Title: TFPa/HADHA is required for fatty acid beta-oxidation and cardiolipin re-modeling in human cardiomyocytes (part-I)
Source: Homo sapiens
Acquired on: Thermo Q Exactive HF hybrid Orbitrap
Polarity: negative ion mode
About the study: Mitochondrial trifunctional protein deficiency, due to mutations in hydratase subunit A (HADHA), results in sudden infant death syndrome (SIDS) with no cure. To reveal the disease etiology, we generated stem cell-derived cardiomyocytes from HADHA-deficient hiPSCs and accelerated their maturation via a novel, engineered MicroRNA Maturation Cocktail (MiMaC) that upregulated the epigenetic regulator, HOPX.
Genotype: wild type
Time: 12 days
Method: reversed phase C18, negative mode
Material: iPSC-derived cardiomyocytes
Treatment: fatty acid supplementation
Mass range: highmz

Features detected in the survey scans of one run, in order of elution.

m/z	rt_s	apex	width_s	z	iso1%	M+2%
1762.136	264	1.0e5	2	1	70	47
1561.040	264	9.1e4	3	1	35	-
1663.102	264	7.7e4	3	1	44	-
1534.010	264	5.6e4	2	-	-	-
1752.712	264	4.6e4	2	-	-	-
1741.083	265	9.9e4	3	-	-	-
1753.120	265	7.8e4	4	-	-	-
1737.124	265	7.3e4	2	1	62	-
1759.120	265	6.9e4	1	-	-	-
1218.744	265	2.2e4	2	-	-	-
1785.096	265	1.8e4	3	-	-	-
1757.079	266	6.5e4	2	-	-	-
1736.121	266	5.9e4	3	-	-	-
1614.091	266	5.6e4	1	-	-	-
1872.076	266	4.5e4	2	-	-	-
1811.058	266	4.5e4	5	-	-	-
1772.563	266	1.3e5	3	1	103	-
1740.077	266	1.2e5	2	-	-	-
1779.123	266	9.3e4	2	-	-	-
1758.109	266	7.6e4	1	-	-	-
1746.086	266	7.2e4	2	-	-	-
1532.002	266	6.6e4	4	-	-	-
1562.043	266	6.1e4	1	-	-	-
1498.950	266	2.7e4	3	-	-	-
1630.036	266	4.0e4	3	-	-	-
1522.050	266	3.8e4	3	-	-	-
1812.065	266	3.3e4	2	-	-	-
1877.091	266	8.5e4	2	1	69	-
1871.073	266	6.8e4	2	-	-	-
1394.796	266	6.3e4	3	-	-	-
1820.100	267	3.7e4	2	-	-	-
1631.031	267	2.8e4	2	-	-	-
1816.070	267	2.1e4	1	1	32	-
1821.102	267	5.2e4	2	1	53	-
1764.161	267	4.7e4	2	-	-	-
1395.295	267	4.5e4	3	1	41	-
1311.779	267	2.9e4	3	1	62	-
1479.071	267	2.1e4	3	1	83	-
1741.045	268	5.1e4	2	1	92	-
1533.021	268	4.5e4	2	1	106	-
1551.074	268	4.2e4	3	1	64	-
1735.035	268	2.5e4	2	1	82	-
1251.760	268	5.0e4	2	1	61	-
1477.044	268	2.0e4	3	1	81	-
1277.809	268	9.9e4	3	1	70	32
1656.051	268	6.7e4	4	1	108	-
1540.057	268	5.8e4	4	1	98	-
1580.104	268	3.3e4	3	1	63	-
1466.084	268	3.2e4	2	1	91	43
1257.783	268	3.1e4	4	1	91	51
1718.138	268	3.0e4	2	-	-	-
1474.040	268	3.0e4	3	1	60	-
1631.124	268	2.4e4	2	-	-	-
1595.020	268	2.1e4	3	-	-	-
1739.160	268	1.8e4	3	1	120	-
1572.047	269	1.4e5	3	1	89	-
1509.037	269	1.3e5	3	1	86	50
1645.041	269	1.1e5	3	-	-	-
1527.064	269	8.5e4	3	1	91	-
1620.111	269	7.1e4	3	-	-	-
1644.034	269	5.6e4	2	-	-	-
1419.991	269	5.1e4	3	1	86	46
1225.780	269	5.0e4	3	1	53	26
1516.058	269	4.5e4	5	1	99	-
1360.920	269	4.2e4	4	1	82	53
1394.057	269	3.1e4	3	-	-	-
1690.136	269	2.9e4	3	-	-	-
1570.116	269	2.3e4	2	-	-	-
1271.859	269	2.0e4	3	1	88	54
1578.092	269	1.9e4	2	1	51	-
1496.268	269	1.8e4	2	-	-	-
1520.034	269	1.7e4	3	-	-	-
1581.027	269	1.0e5	3	-	-	-
1503.064	269	1.0e5	3	1	93	57
1747.092	269	8.8e4	4	-	-	-
1645.133	269	3.1e4	3	-	-	-
1728.119	269	3.1e4	3	-	-	-
1603.008	269	2.7e4	3	1	93	-
1301.025	269	2.6e4	2	1	77	-
1483.011	269	2.2e4	3	1	65	70
1588.065	269	1.3e5	4	1	70	-
1632.054	269	8.6e4	3	1	97	-
1703.099	269	2.7e4	6	-	-	-
1711.023	269	2.3e4	2	-	-	-
1664.102	270	6.0e4	3	-	-	-
1717.043	270	4.3e4	5	-	-	-
1395.060	270	2.1e4	3	1	60	-
1686.019	270	1.8e4	3	1	96	-
1518.038	270	3.3e4	2	1	89	-
1531.006	270	2.2e4	3	-	-	-
1644.116	270	1.2e5	4	-	-	-
1727.117	270	8.9e4	3	-	-	-
1745.079	270	7.2e4	5	1	148	-
1512.041	270	3.0e4	3	-	-	-
1629.029	270	2.7e4	2	1	101	-
1889.244	270	2.3e4	2	1	45	-
1252.796	270	2.2e4	2	-	-	-
1738.042	270	2.0e4	4	1	62	-
1670.050	270	1.3e5	4	-	-	-
1607.046	270	8.5e4	3	-	-	-
1771.202	270	7.4e4	2	-	-	-
1885.216	270	6.4e4	2	1	105	61
1772.201	271	5.5e4	2	1	44	-
1678.116	271	2.2e4	6	-	-	-
1620.042	271	1.2e5	3	-	-	-
1860.212	271	1.0e5	2	1	113	66
1834.196	271	9.8e4	3	1	93	54
1718.049	271	6.3e4	4	-	-	-
1692.025	271	5.2e4	2	1	117	82
1557.028	271	5.1e4	2	-	-	-
1882.196	271	5.1e4	2	1	109	62
1709.128	271	5.0e4	2	1	92	70
1909.219	271	4.6e4	2	1	122	85
1684.118	271	4.2e4	3	1	66	38
1758.131	271	3.4e4	2	1	100	73
1734.136	271	3.4e4	2	1	99	72
1856.183	271	3.3e4	3	1	109	65
1628.100	271	3.0e4	2	-	-	-
1888.236	271	2.7e4	2	-	-	-
1690.016	271	2.7e4	2	-	-	-
1523.052	271	2.4e4	6	-	-	-
1714.025	271	2.4e4	3	-	-	-
1784.186	271	2.3e4	2	1	107	64
1579.009	271	2.0e4	2	-	-	-
1767.063	271	2.0e4	4	-	-	-
1740.046	271	1.8e4	3	-	-	-
1716.038	271	1.7e4	4	-	-	-
1812.206	271	8.1e4	2	-	-	-
1668.033	271	4.9e4	2	1	131	-
1706.101	271	2.0e4	2	-	-	-
1570.016	271	1.9e4	1	1	128	-
1814.208	271	1.9e4	2	-	-	-
1810.199	272	1.3e5	2	1	107	-
1621.048	272	1.0e5	3	-	-	-
1664.011	272	2.1e4	2	1	65	-
1704.081	272	1.8e4	2	1	124	-
1659.108	272	9.2e4	2	1	102	-
1564.061	272	7.7e4	4	1	90	-
1832.182	272	6.6e4	2	1	93	-
1681.095	272	4.9e4	3	1	100	-
1529.077	272	4.8e4	2	1	85	-
1813.210	272	3.8e4	2	-	-	-
1642.012	272	3.6e4	3	-	-	-
1666.021	272	2.6e4	3	-	-	-
1691.023	272	2.3e4	3	-	-	-
1684.003	272	1.8e4	2	-	-	-
1601.079	272	8.9e4	4	-	-	-
1661.108	272	6.2e4	4	-	-	-
1619.016	272	4.0e4	3	-	-	-
1864.242	272	3.8e4	2	1	100	61
1531.095	272	3.0e4	3	-	-	-
1582.093	272	2.6e4	1	-	-	-
1643.015	272	2.5e4	4	-	-	-
1295.376	272	2.0e4	2	2	83	-
1653.135	273	4.7e4	2	1	91	48
1572.104	273	2.7e4	2	-	-	-
1666.056	273	2.4e4	2	-	-	-
1571.108	274	1.3e5	3	-	-	-
1595.107	274	7.1e4	4	-	-	-
1608.133	274	1.0e5	2	1	91	47
1690.137	274	3.2e4	2	1	96	68
1704.135	274	2.0e4	2	1	77	100
1602.086	274	3.7e4	4	-	-	-
1645.016	274	2.1e4	2	-	-	-
1653.064	274	1.9e4	2	-	-	-
1579.097	274	3.8e4	3	1	97	-
1628.059	274	3.1e4	2	-	-	-
1613.080	274	3.6e4	1	-	-	-
1539.052	274	3.0e4	1	-	-	-
1583.047	274	8.8e4	2	1	93	-
1605.024	274	3.8e4	2	1	98	-
1629.042	274	3.1e4	2	1	75	-
1518.055	274	2.9e4	4	-	-	-
1263.735	274	2.2e4	2	1	69	54
1524.040	274	2.0e4	7	1	89	-
1273.764	274	1.8e4	2	1	74	30
1227.759	275	1.3e5	3	1	67	29
1277.811	275	8.3e4	2	1	78	33
1538.054	275	7.2e4	2	-	-	-
1573.027	275	6.3e4	2	-	-	-
1287.780	275	6.1e4	2	1	67	24
1526.022	275	2.9e4	2	1	78	35
1623.046	275	2.7e4	2	-	-	-
1633.064	275	2.7e4	2	-	-	-
1582.110	275	2.2e4	3	-	-	-
1603.093	275	1.9e4	4	-	-	-
1534.054	275	2.3e4	1	-	-	-
1558.110	275	6.8e4	2	1	89	-
1529.132	275	1.3e5	2	1	83	48
1536.070	275	8.0e4	2	-	-	-
1521.107	275	4.1e4	1	-	-	-
1386.936	275	3.5e4	2	1	92	-
1485.058	275	2.2e4	1	-	-	-
1626.146	275	2.1e4	1	-	-	-
1670.128	275	2.1e4	4	1	66	-
1604.099	275	1.7e4	3	-	-	-
1439.062	275	2.2e4	2	-	-	-
1588.117	276	7.4e4	2	1	92	-
1565.124	276	3.9e4	2	1	55	45
1486.609	276	3.6e4	2	1	53	32
